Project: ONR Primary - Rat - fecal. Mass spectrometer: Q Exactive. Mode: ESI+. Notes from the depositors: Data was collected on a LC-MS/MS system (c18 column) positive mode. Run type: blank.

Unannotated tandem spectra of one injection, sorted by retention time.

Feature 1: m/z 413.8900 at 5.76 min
pk 90.977 100, pk 158.964 22, pk 64.978 11, pk 358.326 6, pk 394.474 6, pk 276.307 6

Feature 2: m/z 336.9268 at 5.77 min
pk 64.978 100, pk 200.952 14, pk 90.977 11, pk 158.964 6

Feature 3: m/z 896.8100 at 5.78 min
pk 216.942 100, pk 148.954 34, pk 352.918 30, pk 226.953 17, pk 90.977 16, pk 158.965 15, pk 64.978 14, pk 751.703 12, pk 818.506 10, pk 277.346 7, pk 309.669 7, pk 288.358 7

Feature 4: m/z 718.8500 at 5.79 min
pk 174.953 100, pk 64.978 49, pk 200.952 47, pk 310.928 37, pk 242.942 21, pk 378.917 20, pk 90.977 9, pk 401.753 6, pk 203.959 5, pk 646.833 5, pk 158.965 5, pk 62.906 4, pk 80.114 4

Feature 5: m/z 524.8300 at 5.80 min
pk 184.889 100, pk 252.877 76, pk 320.864 39

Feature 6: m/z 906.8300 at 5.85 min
pk 226.952 100, pk 158.964 53, pk 90.977 38, pk 362.927 14, pk 142.084 4, pk 352.988 4

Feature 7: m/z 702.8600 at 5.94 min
pk 226.952 100, pk 158.964 51, pk 90.977 28, pk 64.978 9, pk 362.928 8, pk 624.804 7, pk 322.062 7, pk 236.850 7, pk 104.965 6, pk 199.021 6

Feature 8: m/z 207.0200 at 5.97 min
pk 115.964 100, pk 133.975 32, pk 184.002 12, pk 165.991 8, pk 156.991 5, pk 116.973 5

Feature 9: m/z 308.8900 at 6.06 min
pk 90.977 100, pk 262.881 56, pk 244.871 12, pk 61.901 5, pk 54.991 4

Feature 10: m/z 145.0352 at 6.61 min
pk 122.019 100, pk 121.966 46, pk 84.960 26, pk 62.930 7, pk 97.008 6, pk 103.956 6, pk 102.970 4

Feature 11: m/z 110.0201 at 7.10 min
pk 87.004 100, pk 77.999 16, pk 81.034 6

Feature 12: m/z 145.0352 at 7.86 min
pk 122.019 100, pk 84.960 74, pk 121.966 28, pk 102.970 13, pk 97.008 6

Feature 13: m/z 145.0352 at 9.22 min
pk 84.960 100, pk 122.019 100, pk 121.966 30, pk 102.970 15, pk 62.929 6

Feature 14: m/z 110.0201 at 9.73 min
pk 87.004 100, pk 96.009 10, pk 77.999 9, pk 72.938 6

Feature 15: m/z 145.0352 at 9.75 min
pk 122.019 100, pk 84.960 79, pk 121.966 38, pk 102.970 16, pk 62.930 8, pk 97.008 7

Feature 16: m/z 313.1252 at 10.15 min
pk 313.126 100, pk 267.119 25, pk 266.911 16, pk 248.900 14, pk 192.911 11, pk 84.960 7, pk 174.899 7, pk 100.034 6

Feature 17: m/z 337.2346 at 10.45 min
pk 64.978 100, pk 337.235 83, pk 121.856 11, pk 100.057 11, pk 61.929 10

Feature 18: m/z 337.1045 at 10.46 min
pk 337.107 100, pk 64.978 25, pk 124.905 4, pk 144.102 3

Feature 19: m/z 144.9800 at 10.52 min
pk 121.966 100, pk 62.929 18, pk 103.956 12, pk 144.982 6

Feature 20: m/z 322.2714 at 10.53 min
pk 322.272 100, pk 91.054 80, pk 198.128 28, pk 181.101 5, pk 118.149 5, pk 205.124 5

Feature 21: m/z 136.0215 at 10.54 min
pk 136.022 100, pk 70.942 7, pk 107.086 6, pk 111.968 5, pk 93.070 3, pk 117.083 3

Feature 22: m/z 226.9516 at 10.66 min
pk 90.977 100, pk 91.054 19, pk 184.889 19, pk 186.184 9, pk 161.970 4

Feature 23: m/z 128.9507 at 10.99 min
pk 88.076 100, pk 87.019 16, pk 87.055 4

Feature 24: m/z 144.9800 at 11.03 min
pk 121.966 100, pk 62.930 19, pk 103.956 12, pk 144.982 6

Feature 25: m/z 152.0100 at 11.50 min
pk 88.004 100, pk 97.010 48, pk 115.964 26, pk 111.020 17, pk 89.002 15, pk 133.975 13, pk 138.980 10, pk 98.007 9, pk 78.999 8, pk 100.014 7

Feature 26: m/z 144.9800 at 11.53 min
pk 121.966 100, pk 62.930 19, pk 103.956 13, pk 144.982 6

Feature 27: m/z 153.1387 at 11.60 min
pk 89.002 100, pk 98.007 63, pk 153.139 56, pk 88.004 44, pk 100.014 38, pk 112.018 28, pk 97.010 28, pk 101.011 24, pk 117.959 24, pk 135.970 14, pk 111.020 12, pk 140.976 12, pk 115.964 9, pk 90.001 8, pk 109.019 4, pk 79.997 4

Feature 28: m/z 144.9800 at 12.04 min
pk 121.966 100, pk 62.930 19, pk 103.956 13, pk 144.982 6

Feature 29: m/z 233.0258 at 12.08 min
pk 104.008 100, pk 87.977 64, pk 147.015 12, pk 105.004 10

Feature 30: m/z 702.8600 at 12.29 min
pk 226.952 100, pk 90.977 60, pk 158.964 58, pk 362.928 6

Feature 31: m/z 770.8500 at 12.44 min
pk 226.952 100, pk 158.964 72, pk 90.977 43, pk 362.928 20, pk 267.309 5

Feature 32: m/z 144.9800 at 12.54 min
pk 121.966 100, pk 62.930 19, pk 103.956 12, pk 144.982 6

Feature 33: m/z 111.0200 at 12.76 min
pk 69.045 100, pk 70.066 90, pk 109.006 18

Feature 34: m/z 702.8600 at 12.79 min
pk 226.952 100, pk 158.964 65, pk 90.977 65, pk 362.926 13, pk 294.937 5

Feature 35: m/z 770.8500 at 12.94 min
pk 226.952 100, pk 158.964 63, pk 90.977 59, pk 362.928 21, pk 492.090 6, pk 720.687 5, pk 134.008 5, pk 215.071 4

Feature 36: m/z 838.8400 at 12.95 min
pk 226.952 100, pk 158.965 65, pk 90.977 42, pk 783.336 8, pk 294.940 8, pk 607.967 7, pk 758.466 7, pk 347.341 6, pk 457.906 6, pk 374.916 6, pk 289.237 6, pk 225.025 6, pk 94.919 6

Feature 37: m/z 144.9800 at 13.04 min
pk 121.966 100, pk 62.929 18, pk 103.956 12, pk 144.982 6

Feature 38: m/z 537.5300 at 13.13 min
pk 282.279 100, pk 281.296 25, pk 299.305 24, pk 102.073 7, pk 67.949 5

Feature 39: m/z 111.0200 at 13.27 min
pk 69.045 100, pk 70.066 75

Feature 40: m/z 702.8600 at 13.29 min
pk 226.952 100, pk 158.964 72, pk 90.977 58, pk 362.927 9

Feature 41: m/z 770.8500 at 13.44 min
pk 226.952 100, pk 158.964 63, pk 90.977 60, pk 362.927 13, pk 294.940 4

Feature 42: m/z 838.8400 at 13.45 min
pk 226.952 100, pk 158.964 59, pk 90.977 45, pk 362.927 16, pk 430.917 7, pk 468.090 5, pk 769.745 5, pk 327.803 4, pk 144.188 4

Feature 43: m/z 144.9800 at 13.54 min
pk 121.966 100, pk 62.929 19, pk 103.956 12, pk 144.982 6

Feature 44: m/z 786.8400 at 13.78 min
pk 174.953 100, pk 200.952 56, pk 64.978 44, pk 310.928 29, pk 378.916 20, pk 242.941 17, pk 90.977 7, pk 226.951 5, pk 330.966 4

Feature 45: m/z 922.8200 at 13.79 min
pk 174.953 100, pk 200.953 62, pk 310.927 39, pk 64.978 26, pk 242.941 20, pk 90.977 19, pk 446.904 17, pk 378.914 16, pk 158.964 8, pk 226.951 7, pk 563.047 5, pk 586.146 5, pk 643.240 5, pk 862.333 5, pk 91.973 5, pk 133.042 5, pk 282.270 5, pk 106.966 4

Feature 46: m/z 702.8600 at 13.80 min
pk 226.952 100, pk 158.964 63, pk 90.977 59, pk 362.926 13, pk 294.939 5

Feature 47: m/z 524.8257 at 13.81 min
pk 184.889 100, pk 252.877 80, pk 320.864 47, pk 432.896 5, pk 90.977 5, pk 356.430 5, pk 275.317 5, pk 214.075 5, pk 146.157 4, pk 500.018 4, pk 253.919 4

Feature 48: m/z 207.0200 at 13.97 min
pk 115.964 100, pk 133.975 31, pk 184.002 12, pk 165.991 7, pk 156.991 5, pk 116.973 4

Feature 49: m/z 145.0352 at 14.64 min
pk 122.019 100, pk 121.966 31, pk 84.960 26, pk 97.008 6, pk 62.929 6, pk 102.970 5

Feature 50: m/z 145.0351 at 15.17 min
pk 122.019 100, pk 84.960 55, pk 121.966 17, pk 102.970 9, pk 126.956 6, pk 97.008 5, pk 120.981 5, pk 85.963 4

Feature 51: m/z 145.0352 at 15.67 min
pk 122.019 100, pk 84.960 77, pk 121.966 17, pk 102.970 13
